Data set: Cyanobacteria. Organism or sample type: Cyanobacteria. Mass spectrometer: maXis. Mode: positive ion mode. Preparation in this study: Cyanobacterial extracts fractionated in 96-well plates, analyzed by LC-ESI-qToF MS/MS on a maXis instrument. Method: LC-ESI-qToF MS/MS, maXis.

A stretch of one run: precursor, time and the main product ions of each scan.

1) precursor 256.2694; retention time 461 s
128.1280|88.63%,158.1539|79.19%,167.9105|77.33%,168.9954|67.89%,171.0324|67.89%,176.9808|71.68%,215.2009|84.91%,222.9386|100.00%,239.1470|92.42%,254.1793|86.77%

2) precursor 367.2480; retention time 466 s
158.9608|21.39%,172.1167|21.39%,174.1461|21.96%,182.0468|20.80%,201.9356|31.22%,272.0572|20.23%,299.1163|20.80%,311.1894|25.44%,325.1607|22.55%,325.2101|100.00%,326.2234|40.46%,346.2041|26.01%,347.1156|24.28%,347.2899|20.80%,365.1372|24.85%,365.1871|16.18%,365.2293|23.12%,365.2654|60.10%

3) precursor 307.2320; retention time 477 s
128.0873|25.57%,134.1117|28.40%,135.1196|27.27%,145.0450|34.64%,149.1300|21.02%,161.1486|26.70%,163.1582|27.27%,189.1580|26.70%,193.1254|26.70%,196.8576|21.58%,259.2402|98.82%,260.2469|22.14%,263.2471|20.45%,287.2414|60.21%,305.1571|100.00%,305.2115|26.13%,305.2479|35.21%

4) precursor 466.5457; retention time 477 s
199.0865|58.13%,220.0860|51.16%,221.1117|47.66%,237.1321|68.59%,242.2794|44.19%,289.1874|52.31%,299.2056|45.34%,302.0558|45.34%,327.9261|48.84%,383.2290|46.50%,397.2119|59.28%,405.4206|60.44%,412.9404|51.16%,416.1414|45.34%,435.7025|47.66%,463.2948|56.97%,464.3080|100.00%,464.7639|45.34%

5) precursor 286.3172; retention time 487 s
116.9655|36.28%,153.0721|47.06%,198.0517|35.28%,220.9342|34.31%,232.1056|54.91%,239.1437|34.31%,263.0793|44.12%,284.2992|100.00%,284.3350|41.16%

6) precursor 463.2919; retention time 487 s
159.1138|55.56%,237.1444|46.90%,243.0713|58.01%,268.0998|50.59%,291.9930|100.00%,292.1427|45.65%,324.9669|54.31%,335.0095|60.49%,350.0508|54.31%,394.2112|72.81%,403.7874|48.14%,452.2825|55.56%,460.2231|55.56%,460.2871|49.38%,460.8124|55.56%,461.3081|72.81%

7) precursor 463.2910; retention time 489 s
109.1021|77.79%,155.1003|71.45%,158.9582|80.99%,184.0014|100.00%,207.9927|66.69%,214.2530|66.69%,229.9217|71.45%,255.0206|76.22%,256.9661|69.83%,273.8425|88.90%,326.9035|82.56%,338.1970|65.12%,377.1988|74.59%,380.1614|80.99%,385.1952|66.69%,419.1756|68.26%,431.8438|95.23%,461.1159|93.66%

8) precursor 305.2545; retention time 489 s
95.0868|5.31%,114.0992|4.82%,135.1195|13.81%,149.1309|19.02%,151.1473|4.63%,161.1309|8.50%,163.1432|5.50%,177.1661|9.56%,181.1207|7.04%,203.1799|6.85%,213.1636|4.82%,259.2420|100.00%,260.2455|18.92%,261.2436|7.92%,261.2668|6.37%,269.2235|11.87%,287.2365|28.86%,303.1107|5.98%

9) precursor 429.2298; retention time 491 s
96.0204|57.77%,101.0576|55.57%,123.9721|48.90%,145.0979|58.87%,148.9951|60.01%,175.1137|62.21%,177.1077|48.90%,209.0214|56.67%,226.9510|100.00%,232.0782|47.77%,243.8724|47.77%,250.0962|47.77%,329.6870|61.11%,361.2003|75.58%,386.1877|54.44%,391.2335|56.67%,407.2136|51.10%,427.1871|55.57%

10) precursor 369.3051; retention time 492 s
202.0826|7.20%,241.2070|6.88%,245.2262|6.56%,277.2383|8.00%,281.1689|6.88%,300.9672|6.40%,309.2263|6.72%,313.2885|6.72%,327.2291|100.00%,328.2302|36.01%,329.2305|11.68%,330.1389|6.56%,345.2398|22.56%,346.2408|6.72%,346.2890|7.20%,350.2692|6.56%,367.2568|18.08%,367.3459|7.52%

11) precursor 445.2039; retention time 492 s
143.0672|68.98%,201.0343|77.58%,211.1502|96.56%,214.0956|63.76%,243.0743|70.70%,275.1118|70.70%,279.1303|68.98%,284.1701|70.70%,285.2514|68.98%,287.1941|65.48%,383.1978|74.14%,384.1918|79.30%,385.2028|82.74%,386.3520|100.00%,412.8271|68.98%,433.4870|91.34%,442.2403|68.98%,443.2431|100.00%

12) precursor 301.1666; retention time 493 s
83.0123|8.80%,103.0566|8.48%,105.0726|13.92%,115.0523|15.85%,129.0735|9.12%,145.0643|27.53%,155.0878|7.84%,165.0699|24.64%,167.0952|8.64%,169.0443|8.48%,173.1337|7.84%,177.0733|14.88%,179.0464|8.16%,195.0785|14.40%,208.0939|14.09%,219.1687|8.96%,223.1112|100.00%,224.1157|18.08%

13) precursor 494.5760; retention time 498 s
133.9711|51.72%,159.1188|65.50%,219.0097|49.43%,220.9489|57.45%,226.9518|80.46%,337.3154|50.57%,356.9111|52.87%,366.8122|54.01%,383.9812|59.77%,395.3261|50.57%,413.2688|77.02%,414.2881|52.87%,470.3710|77.02%,474.4283|45.96%,491.3229|49.43%,492.1463|58.60%,492.2922|100.00%,492.3274|68.94%

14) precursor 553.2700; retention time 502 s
294.9387|16.46%,311.1331|17.72%,344.2774|17.72%,356.9129|20.25%,369.9750|19.41%,400.2043|15.19%,419.1907|15.19%,427.1996|16.46%,433.2096|19.41%,449.3163|25.31%,453.0320|16.87%,485.3273|11.39%,517.1943|17.72%,527.7979|14.77%,535.5576|18.57%,551.2198|17.30%,551.3499|100.00%,551.3946|24.48%

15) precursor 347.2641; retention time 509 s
107.9660|20.00%,131.0914|30.27%,162.9092|24.33%,193.1255|22.17%,218.9097|21.62%,270.3170|23.77%,285.2684|27.02%,328.2110|29.20%,329.7089|23.24%,342.0324|23.77%,345.2375|100.00%,345.3048|24.86%

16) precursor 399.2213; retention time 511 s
62.0788|75.53%,117.0969|52.22%,150.0976|59.98%,150.1318|57.76%,156.1404|100.00%,156.9847|61.11%,222.9444|56.66%,262.9212|53.32%,290.1156|55.54%,302.1424|55.54%,318.9074|61.11%,319.2664|58.89%,327.6560|52.22%,333.2053|57.76%,340.3524|51.09%,351.2471|54.44%,383.2876|59.98%,396.7323|54.44%

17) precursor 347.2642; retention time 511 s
159.1163|55.38%,206.1628|63.04%,217.0908|64.59%,226.8840|100.00%,235.2604|63.04%,255.0524|69.20%,259.8934|66.14%,304.2597|66.14%,344.3883|58.44%,345.1051|89.24%,345.1542|64.59%,345.2086|64.59%,345.2460|64.59%

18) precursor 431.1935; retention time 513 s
150.0878|27.41%,156.1387|90.36%,158.9663|30.37%,177.1078|38.51%,178.1236|35.55%,226.9552|100.00%,243.0684|60.75%,243.0924|31.86%,245.0642|28.89%,273.2336|39.25%,289.1976|28.89%,295.9409|32.60%,311.2911|37.77%,365.1874|30.37%,388.1850|30.37%,415.2505|52.59%,429.2411|28.15%,429.3212|32.60%

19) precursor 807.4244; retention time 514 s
243.0707|5.71%,399.2088|8.86%,400.2175|3.76%,431.1836|100.00%,432.1853|25.00%,433.1797|17.47%

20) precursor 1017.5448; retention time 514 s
226.9541|3.22%,399.2094|100.00%,400.2135|19.97%,401.2108|16.03%,402.2039|4.67%,469.9051|3.09%,742.1452|3.09%

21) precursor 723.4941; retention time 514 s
226.9507|5.71%,243.0787|3.72%,243.9439|3.52%,251.0949|3.39%,300.1427|3.85%,347.2565|4.52%,348.2733|3.12%,392.8807|3.12%,399.2113|100.00%,400.2116|25.71%,401.2091|19.98%,402.2149|5.25%,425.8351|3.05%,585.1132|3.19%,620.8220|3.19%,657.3740|3.45%

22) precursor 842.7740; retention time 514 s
158.9643|5.63%,226.9494|6.53%,243.0740|6.93%,244.0846|4.93%,329.8426|5.22%,336.1360|4.62%,399.2127|14.48%,399.2692|4.82%,400.2179|4.62%,430.9043|4.62%,431.1832|100.00%,432.1857|18.80%,433.1786|21.81%,466.5343|38.89%,467.5413|27.12%,469.3272|5.22%,511.8674|5.03%,839.3743|6.63%

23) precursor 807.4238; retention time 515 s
243.0729|4.17%,244.0781|3.26%,399.2110|8.58%,431.1833|100.00%,432.1851|21.06%,433.1804|16.38%,434.1847|3.15%

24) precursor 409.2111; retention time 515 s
117.0666|6.05%,134.9981|6.51%,156.1371|100.00%,157.1405|11.19%,158.9606|5.75%,169.1037|9.23%,172.1191|7.42%,189.0155|6.96%,264.9092|6.81%,286.0450|6.66%,340.1245|8.47%,343.7972|5.60%,367.0331|6.81%,375.1835|6.05%,381.2211|5.29%,407.1974|5.60%,407.3018|6.66%

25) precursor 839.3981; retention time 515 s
243.0717|3.55%,431.1827|100.00%,432.1849|22.08%,433.1791|16.87%,466.5334|5.58%

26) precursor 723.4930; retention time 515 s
145.0928|6.30%,148.0370|7.17%,158.9606|7.59%,173.0812|5.59%,201.1273|5.59%,258.9027|7.17%,349.1872|5.87%,399.2115|100.00%,400.0447|7.45%,400.2162|25.07%,401.1992|15.48%,402.2087|6.73%,431.1818|9.31%,433.1802|10.31%,593.7418|6.30%,667.9781|6.02%,695.4537|6.45%,720.6382|8.02%

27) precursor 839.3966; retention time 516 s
431.1825|100.00%,432.1859|17.66%,433.1785|19.06%

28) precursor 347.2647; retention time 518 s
141.1267|41.86%,167.0913|40.83%,205.1666|41.86%,212.1114|38.79%,238.9098|57.16%,257.2245|37.77%,258.8548|39.81%,276.9071|48.98%,281.0454|62.29%,289.9121|38.79%,297.8989|50.00%,302.8899|46.95%,327.2561|57.16%,331.2197|53.09%,335.9352|40.83%,344.9275|57.16%,345.1945|44.91%,345.2284|100.00%

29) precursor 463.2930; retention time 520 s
164.9527|61.98%,179.1316|54.92%,185.0123|73.26%,200.9497|57.75%,208.9926|66.20%,240.9289|78.88%,251.1863|60.58%,257.9367|59.15%,287.1402|64.81%,291.2385|67.60%,293.1026|56.36%,324.0168|66.20%,395.1441|57.75%,399.2174|61.98%,420.2558|64.81%,452.7946|83.10%,461.1627|56.36%,461.2823|100.00%

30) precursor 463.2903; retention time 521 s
150.0317|55.44%,214.2529|97.62%,218.0565|42.18%,226.9574|57.86%,238.1906|55.44%,270.3136|100.00%,286.0250|48.20%,334.2740|46.99%,337.1916|49.42%,341.1642|48.20%,371.2009|51.80%,395.3143|44.59%,399.2094|51.80%,456.7713|42.18%,460.2785|63.88%,460.7967|67.48%,461.1798|48.20%,461.2938|69.90%

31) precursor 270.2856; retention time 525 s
145.9574|95.96%,159.0913|77.58%,184.8934|73.47%,191.1780|71.45%,197.0812|91.85%,201.0374|77.58%,203.1281|77.58%,208.0273|97.98%,208.1737|77.58%,226.1204|89.83%,229.2163|73.47%,252.9497|100.00%,268.1929|77.58%

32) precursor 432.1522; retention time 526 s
116.0550|38.49%,159.1163|16.15%,164.0161|15.47%,167.0399|17.53%,183.0928|15.13%,207.9554|15.47%,213.0952|18.56%,216.9560|15.13%,226.9497|100.00%,260.0227|18.91%,304.3222|15.13%,352.2885|19.60%,359.1309|14.78%,367.2318|15.47%,393.0782|17.88%,429.2431|17.18%,430.3181|17.88%,430.3777|25.44%

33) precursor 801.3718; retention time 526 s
432.1418|100.00%,432.2249|3.49%,433.1456|30.69%,434.1396|60.35%,435.1428|13.96%,436.1410|4.06%

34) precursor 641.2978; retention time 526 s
133.0858|6.67%,135.0861|6.51%,248.9772|7.28%,288.9237|5.91%,304.9196|6.67%,400.8416|6.82%,432.1169|6.51%,536.2100|100.00%,537.2143|29.10%,537.2643|6.82%,538.2152|21.06%,539.2143|5.91%,540.2055|6.37%,573.3930|6.67%,595.8490|7.42%,606.4029|5.91%,638.7462|6.67%,639.4106|30.00%

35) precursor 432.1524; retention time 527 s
116.0591|78.74%,141.1315|34.76%,158.9622|31.92%,184.8960|35.46%,186.9856|35.46%,197.1034|32.62%,206.9579|31.22%,226.9534|100.00%,233.1346|36.16%,236.0333|35.46%,263.0115|36.16%,275.8782|31.92%,304.9787|36.16%,317.1258|31.22%,346.2114|31.22%,379.0835|38.30%,393.2043|36.16%,415.2543|37.60%

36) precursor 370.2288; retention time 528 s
105.0699|67.51%,117.0022|35.90%,129.9840|30.77%,156.1382|100.00%,172.1149|91.40%,226.8930|33.31%,240.0803|41.88%,266.1583|87.17%,285.2213|35.90%,286.9987|35.90%,288.2542|49.56%,288.9169|35.90%,293.1777|35.02%,329.1924|32.46%,355.0765|37.61%,356.0712|47.00%,367.2467|32.46%,368.3576|34.17%

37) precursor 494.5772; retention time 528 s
122.0958|51.38%,129.0667|73.01%,209.1193|56.79%,222.9384|64.90%,226.9487|100.00%,235.0376|58.14%,237.0771|52.73%,277.1855|78.42%,281.2224|68.95%,288.9225|66.25%,321.8640|51.38%,327.2058|54.08%,341.1496|54.08%,411.1429|58.14%,419.2009|98.65%,423.8006|58.14%,453.7821|62.19%,492.2967|87.83%

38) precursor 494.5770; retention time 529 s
155.0805|61.84%,177.0892|59.22%,220.9313|47.38%,226.9561|55.28%,242.2808|100.00%,270.3170|72.38%,275.8055|50.00%,327.2742|61.84%,356.9091|63.16%,362.9387|60.53%,373.2090|53.97%,391.1589|65.78%,439.2657|48.69%,463.2722|67.13%,463.7821|60.53%,486.3493|86.88%,492.5337|81.56%,492.8002|65.78%

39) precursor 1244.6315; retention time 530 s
200.9498|3.43%,265.7783|3.83%,437.1786|3.27%,486.7092|4.39%,625.2964|4.63%,639.2821|11.25%,640.2381|4.63%,640.2888|6.95%,641.1324|3.59%,641.2812|100.00%,642.2822|64.40%,643.1419|3.83%,643.2834|22.35%,644.2796|10.61%,644.3443|3.75%,645.2786|4.47%,1116.3751|3.35%,1172.6564|3.83%

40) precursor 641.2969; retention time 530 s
128.9560|18.07%,162.9982|20.59%,220.9373|19.74%,226.9478|36.14%,243.9441|18.91%,369.1948|18.91%,411.7970|20.59%,438.1947|16.81%,441.8976|23.11%,449.1267|18.49%,471.1573|19.74%,531.8981|18.07%,536.2109|26.04%,537.2078|16.81%,599.2838|19.74%,615.1429|20.59%,639.2671|18.49%,639.4091|100.00%

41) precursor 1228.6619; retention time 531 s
174.9401|6.88%,226.9501|4.64%,243.0994|5.43%,332.0621|5.30%,623.3019|5.30%,624.3099|5.17%,625.1339|4.90%,625.3059|100.00%,626.3104|55.62%,627.3174|13.38%,629.5353|5.30%,653.3293|5.69%,687.3021|6.09%,772.7891|4.77%,793.2094|5.69%,879.3049|5.03%,1041.7177|6.09%,1164.6833|5.30%

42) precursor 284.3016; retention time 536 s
102.0912|70.99%,112.9627|100.00%,130.1271|84.07%,138.0912|57.97%,173.1470|72.44%,201.0600|60.87%,212.2334|53.61%,213.2202|84.07%,234.1386|53.61%,240.2377|60.87%,246.9873|60.87%,259.1690|59.42%,261.2364|57.97%,261.8930|68.08%,262.0734|62.33%,282.2729|53.61%

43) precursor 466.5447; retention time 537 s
231.2152|68.92%,242.2843|74.34%,243.2892|44.61%,262.9216|68.92%,265.9615|100.00%,289.2148|51.36%,330.8701|66.24%,332.9512|47.29%,367.1709|52.71%,382.8360|66.24%,385.2344|54.07%,389.7788|62.17%,449.7899|43.25%,452.2870|56.78%,463.2803|75.66%,463.7610|54.07%,464.4678|73.02%,464.7858|60.81%

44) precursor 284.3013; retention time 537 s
102.0945|100.00%,103.0985|58.73%,170.1486|76.18%,228.2261|71.41%,259.1433|96.82%,263.8935|63.50%,268.3216|85.73%

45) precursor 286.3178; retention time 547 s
138.0747|30.78%,149.0972|35.91%,150.0294|30.78%,155.1722|37.61%,158.9683|37.61%,160.1402|47.88%,167.0888|42.73%,201.8847|45.30%,209.1193|32.48%,220.9278|35.04%,232.7306|40.15%,249.2065|38.45%,255.0842|35.91%,268.2954|33.33%,273.2238|37.61%,284.1703|29.91%,284.2950|89.77%,284.3317|100.00%

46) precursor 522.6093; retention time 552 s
184.8985|86.16%,195.0605|60.03%,268.2983|69.24%,270.3134|66.15%,272.9504|60.03%,276.9367|60.03%,314.2084|58.49%,379.1411|61.52%,385.1830|90.79%,385.2338|58.49%,474.3239|64.61%,475.8638|69.24%,478.2899|58.49%,484.7831|66.15%,499.0040|100.00%,519.1598|60.03%,520.3121|58.49%,520.5772|86.16%

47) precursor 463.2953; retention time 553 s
206.9490|25.71%,209.1190|31.43%,214.2498|33.58%,277.9443|27.86%,314.2577|25.71%,319.1487|25.00%,385.2339|26.42%,393.2174|33.58%,397.8742|26.42%,417.2378|29.30%,419.2565|40.71%,424.1647|25.71%,425.3049|32.14%,440.3712|43.59%,447.4026|30.71%,463.2900|100.00%

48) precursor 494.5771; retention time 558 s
212.1343|36.30%,220.9368|36.30%,226.9511|100.00%,251.8615|30.38%,261.1264|35.56%,288.9225|30.38%,294.9382|30.38%,362.9282|31.86%,425.2925|37.78%,427.8573|31.86%,457.1281|35.56%,459.4798|30.38%,463.2586|32.61%,465.7678|30.38%,471.7915|31.86%,479.9138|31.12%,492.3356|36.30%,492.5541|86.67%

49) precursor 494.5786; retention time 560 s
133.0879|28.25%,136.1241|23.16%,158.9658|42.59%,216.9937|17.59%,220.9339|17.59%,236.0298|25.94%,242.2835|31.95%,283.3217|18.06%,288.9216|26.86%,362.9305|18.98%,365.2050|18.52%,408.6682|20.84%,461.3929|20.37%,483.0099|18.06%,492.0663|20.37%,492.3489|18.98%,492.4593|18.52%,492.5493|100.00%

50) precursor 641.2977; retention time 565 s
184.9282|12.13%,186.0123|14.20%,187.1459|12.72%,226.9505|27.23%,257.9652|12.43%,288.9280|12.13%,355.9205|14.79%,371.2311|14.20%,414.7617|16.27%,437.1862|13.02%,535.2068|14.20%,559.5802|12.72%,573.3348|15.09%,598.3281|15.97%,603.3868|17.16%,606.8479|14.49%,638.2975|12.72%,639.4045|100.00%

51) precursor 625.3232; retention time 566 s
90.9770|47.23%,106.0715|40.65%,173.0550|41.76%,226.9560|41.76%,287.9464|54.94%,318.1646|51.63%,362.9229|38.45%,375.1872|51.63%,406.2740|45.02%,424.8945|83.51%,490.2096|40.65%,499.2751|41.76%,518.2259|40.65%,519.2231|45.02%,545.3278|54.94%,604.2279|39.55%,622.3940|39.55%,623.3660|100.00%

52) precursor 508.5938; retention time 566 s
155.0728|43.48%,172.1156|100.00%,173.1163|42.38%,285.3049|51.07%,316.0170|39.13%,357.1568|43.48%,371.1621|53.25%,371.2234|48.90%,420.1738|58.70%,421.2269|65.22%,437.1945|44.55%,464.5183|40.20%,467.3325|53.25%,468.7921|38.03%,477.0452|47.83%,496.7702|44.55%,505.2492|39.13%,506.2651|43.48%

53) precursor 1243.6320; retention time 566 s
226.9475|4.81%,641.2799|100.00%,642.2823|55.37%,643.2832|17.77%,644.2886|6.78%,645.2831|3.83%

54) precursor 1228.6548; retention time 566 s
226.9513|10.58%,362.9267|7.37%,424.8987|8.51%,477.1878|8.70%,585.7432|10.58%,625.3088|100.00%,626.3111|79.98%,627.3047|35.91%,627.4186|7.37%,629.3442|10.96%,631.9431|7.56%,753.7260|7.75%,828.2822|10.96%,848.1132|7.37%,1135.4181|7.94%,1165.4419|7.37%,1172.1776|9.08%,1178.1676|7.94%

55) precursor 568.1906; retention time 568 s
147.1181|27.75%,158.9641|32.36%,173.0784|28.33%,184.8937|50.86%,226.9520|34.12%,345.9070|34.12%,362.9239|100.00%,363.9280|28.33%,369.2778|37.56%,395.0526|46.82%,396.0642|57.21%,397.0623|48.54%,414.0693|63.57%,416.0666|45.07%,430.9193|87.29%,453.1326|33.52%,565.3615|34.12%,566.3690|28.90%

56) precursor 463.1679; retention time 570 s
136.0776|11.04%,137.0838|19.25%,138.0931|15.26%,139.0747|11.27%,150.1289|11.74%,152.0667|11.27%,156.1403|10.10%,178.1247|10.80%,210.0928|23.01%,242.2889|14.32%,243.0712|100.00%,244.0775|10.80%,245.0637|32.64%,276.0569|11.04%,337.1576|16.20%,393.2231|11.27%,394.9694|10.33%,427.2809|12.91%

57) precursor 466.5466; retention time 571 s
150.1289|54.55%,156.1367|50.51%,158.9653|43.43%,161.0952|36.37%,226.9554|47.47%,243.0735|62.62%,245.0668|40.41%,246.0647|39.40%,326.0253|38.39%,385.2411|38.39%,404.7347|48.50%,431.7600|36.37%,447.3600|39.40%,449.7456|40.41%,463.2983|53.56%,463.7897|40.41%,464.1602|100.00%,464.3106|77.81%

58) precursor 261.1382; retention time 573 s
161.0900|41.03%,165.9685|45.24%,181.0754|55.77%,212.9231|54.73%,217.1488|50.50%,219.0975|38.93%,237.1590|50.50%,241.2712|44.18%,259.0834|65.24%,259.1141|72.59%,259.2855|100.00%

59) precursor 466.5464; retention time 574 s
116.0543|25.27%,156.1349|23.14%,158.0881|27.96%,172.1192|24.19%,242.2776|53.77%,243.9337|23.65%,259.3248|26.88%,265.9576|23.65%,380.4161|25.81%,399.2483|23.14%,404.2099|24.73%,405.1827|24.19%,423.1871|24.73%,450.3487|25.81%,463.2781|27.42%,463.7729|100.00%,464.3081|43.04%,464.7753|23.65%

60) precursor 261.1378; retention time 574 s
141.0884|55.26%,143.9942|64.51%,158.9676|50.00%,189.8038|90.79%,207.0917|59.21%,208.1297|61.86%,220.9511|68.42%,254.9592|60.56%,259.0845|81.58%,259.1069|100.00%

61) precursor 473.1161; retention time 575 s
116.0490|8.01%,117.0545|8.01%,128.1453|8.74%,133.0897|8.74%,172.1157|24.95%,181.1259|10.57%,191.9537|8.38%,200.9532|7.65%,220.0643|8.56%,247.9939|9.11%,359.8723|8.20%,402.2632|8.92%,431.2834|9.29%,441.2511|7.83%,441.7571|8.01%,470.2932|9.47%,471.1035|100.00%,471.3157|16.94%

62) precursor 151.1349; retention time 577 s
107.0677|11.06%,115.0529|11.30%,119.0750|11.56%,120.0806|9.05%,121.0725|8.79%,121.0944|10.80%,122.0951|9.55%,131.9030|11.81%,132.0814|10.55%,133.0323|10.31%,134.0992|38.43%,135.1051|100.00%,136.1102|10.55%

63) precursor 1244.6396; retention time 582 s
226.9501|4.99%,287.1417|4.52%,362.9337|6.97%,439.2707|4.80%,639.2548|6.59%,640.2212|4.90%,641.1481|5.46%,641.2815|100.00%,641.4538|7.44%,642.2787|38.23%,643.2861|34.74%,644.2811|13.18%,645.2660|4.80%,647.2885|34.18%,648.2876|13.46%,670.2958|4.52%,721.8257|4.33%,851.2527|4.33%

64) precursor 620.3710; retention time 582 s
103.0562|31.05%,105.0690|100.00%,106.0753|34.74%,213.0883|42.11%,291.1407|44.21%,291.1723|30.00%,312.0375|31.57%,317.1578|81.05%,318.1514|48.41%,395.2036|70.51%,396.2010|38.43%,422.2221|28.96%,497.2448|43.16%,498.2513|46.85%,499.2643|27.91%,617.4483|28.42%,618.4731|40.53%,618.5244|28.42%

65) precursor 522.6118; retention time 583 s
135.0066|86.79%,158.9622|69.14%,184.8891|100.00%,225.1323|75.02%,226.9503|79.42%,252.8751|58.81%,268.2969|83.83%,306.9086|77.94%,310.7838|60.29%,317.9004|69.14%,320.8633|64.69%,423.0240|64.69%,455.2722|64.69%,485.7934|77.94%,496.3288|64.69%,497.3136|63.25%,519.3101|58.81%,520.5769|79.42%

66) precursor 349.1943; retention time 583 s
244.0668|61.02%,285.0817|62.70%,347.1296|42.37%,347.1917|100.00%

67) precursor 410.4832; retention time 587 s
183.1026|100.00%,305.2482|71.41%,339.1951|85.72%,353.3669|75.50%,408.1898|55.09%

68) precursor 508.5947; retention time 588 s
127.0392|41.97%,155.1937|56.00%,210.0978|44.97%,256.3073|47.97%,269.9819|44.97%,278.8896|41.97%,284.3365|93.96%,288.9289|50.99%,306.8950|100.00%,376.2042|54.96%,377.2239|42.99%,384.2368|42.99%,461.3314|44.97%,467.1630|50.00%,474.7685|44.97%,492.5533|59.96%,499.8470|66.95%,506.5677|68.98%

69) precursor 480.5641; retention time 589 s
127.1492|61.91%,140.1395|63.49%,175.1498|68.23%,189.0175|87.30%,195.1765|63.49%,197.9723|74.60%,215.0828|79.35%,226.9547|63.49%,239.1517|65.07%,243.9365|63.49%,251.1441|76.19%,331.0600|73.02%,368.1151|100.00%,383.2310|71.44%,441.3221|66.65%,477.2875|73.02%,477.6956|92.04%,478.3138|63.49%

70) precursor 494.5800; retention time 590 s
171.0834|32.85%,212.1103|27.85%,214.7794|34.26%,226.9511|89.95%,243.2842|32.13%,271.3340|42.85%,288.9237|29.98%,335.3466|30.69%,341.3426|28.56%,354.2840|37.13%,361.9781|27.85%,406.8102|29.98%,452.4845|29.28%,463.7625|37.13%,471.8071|27.13%,492.1351|31.41%,492.3117|32.13%,492.5486|100.00%

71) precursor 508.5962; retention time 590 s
94.8864|89.06%,99.0426|67.19%,185.0818|68.76%,226.9524|100.00%,227.1317|70.33%,242.3012|73.47%,254.1428|71.90%,256.3007|90.63%,264.8757|74.99%,306.8880|74.99%,323.2347|79.70%,333.1889|70.33%,355.1874|87.49%,373.2112|74.99%,441.3305|76.56%,463.4192|73.47%,499.3843|82.84%,506.2969|90.63%

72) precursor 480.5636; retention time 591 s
109.0995|73.67%,166.0912|77.16%,166.1733|70.14%,177.1174|77.16%,259.9561|98.26%,265.9620|82.43%,270.3188|73.67%,285.3509|77.16%,373.7147|63.12%,412.4289|63.12%,413.2688|100.00%,415.0195|70.14%,436.2363|64.91%,441.2924|89.45%,443.2347|68.39%,477.3042|78.94%,477.3607|70.14%,477.7782|84.17%

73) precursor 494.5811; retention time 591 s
122.0974|17.51%,220.9301|21.26%,226.9508|100.00%,242.3011|16.68%,259.1578|16.26%,288.9318|15.83%,294.9387|15.00%,324.1441|16.68%,347.8593|17.92%,362.9240|23.75%,395.2292|22.09%,429.1575|18.34%,429.2935|16.26%,450.4958|18.34%,455.1245|16.68%,455.3113|25.42%,492.2988|15.83%,492.5495|80.00%

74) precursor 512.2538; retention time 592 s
143.9247|19.63%,191.0695|19.63%,226.9502|16.00%,242.9272|16.37%,256.2696|17.46%,306.8914|28.37%,307.2262|16.74%,308.8914|16.00%,310.8296|16.74%,315.1778|16.37%,325.1481|19.28%,327.2147|29.10%,389.0616|17.46%,508.5739|40.74%,509.5314|16.74%,509.5844|100.00%,510.3373|19.28%,510.5716|40.36%
